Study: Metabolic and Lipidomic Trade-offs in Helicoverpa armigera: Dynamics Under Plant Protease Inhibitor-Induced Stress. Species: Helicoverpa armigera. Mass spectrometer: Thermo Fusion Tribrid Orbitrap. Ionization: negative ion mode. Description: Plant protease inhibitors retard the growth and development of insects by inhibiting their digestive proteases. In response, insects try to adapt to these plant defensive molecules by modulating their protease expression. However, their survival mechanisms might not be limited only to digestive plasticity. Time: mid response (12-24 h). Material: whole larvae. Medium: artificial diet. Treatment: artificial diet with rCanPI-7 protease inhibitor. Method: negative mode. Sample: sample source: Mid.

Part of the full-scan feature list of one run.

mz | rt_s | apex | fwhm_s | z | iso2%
468.8970 | 190 | 1.4e4 | 11 | - | -
362.9411 | 190 | 1.3e4 | 16 | - | -
306.9193 | 190 | 1.2e4 | 14 | - | -
323.2593 | 190 | 1.0e4 | 16 | - | -
598.8547 | 190 | 1.0e4 | 9 | - | -
372.9017 | 190 | 9.8e3 | 30 | - | -
528.2149 | 190 | 9.2e3 | 14 | - | -
874.5468 | 190 | 9.2e3 | 46 | - | -
467.2531 | 190 | 9.2e3 | 7 | - | -
785.2002 | 190 | 9.1e3 | 7 | - | -
304.9142 | 190 | 9.1e3 | 28 | - | -
350.8433 | 190 | 9.1e3 | 25 | - | -
400.9094 | 190 | 9.1e3 | 27 | - | -
300.1034 | 190 | 9.1e3 | 9 | - | -
535.2406 | 190 | 9.0e3 | 9 | - | -
347.1718 | 192 | 6.2e4 | 12 | 1 | -
445.2600 | 192 | 3.3e4 | 18 | 1 | -
387.2307 | 192 | 3.1e4 | 9 | - | -
397.2600 | 192 | 2.7e4 | 11 | 1 | -
906.2849 | 194 | 2.4e4 | 7 | 1 | -
972.6292 | 194 | 2.2e4 | 9 | - | -
839.3009 | 194 | 1.7e4 | 9 | - | -
786.2847 | 194 | 1.6e4 | 9 | - | -
748.3148 | 194 | 1.3e4 | 9 | 1 | -
301.1662 | 194 | 1.0e4 | 9 | - | -
904.6416 | 195 | 7.3e4 | 11 | 1 | 17
624.3062 | 195 | 5.4e4 | 42 | - | -
764.2934 | 195 | 4.7e4 | 41 | 1 | -
619.3210 | 195 | 4.2e4 | 23 | 1 | -
718.2973 | 195 | 2.7e4 | 21 | 1 | -
1129.6690 | 195 | 2.6e4 | 16 | 1 | 24
1197.6557 | 195 | 1.4e4 | 16 | 1 | -
1085.6805 | 195 | 1.3e4 | 12 | - | -
712.2784 | 195 | 1.3e4 | 35 | - | -
848.2533 | 195 | 1.2e4 | 11 | - | -
693.2973 | 195 | 1.0e4 | 67 | - | -
696.3061 | 197 | 7.3e4 | 23 | 1 | -
650.3091 | 197 | 3.5e4 | 28 | 1 | -
566.3898 | 197 | 3.3e4 | 19 | - | -
380.2814 | 197 | 3.0e4 | 16 | 1 | -
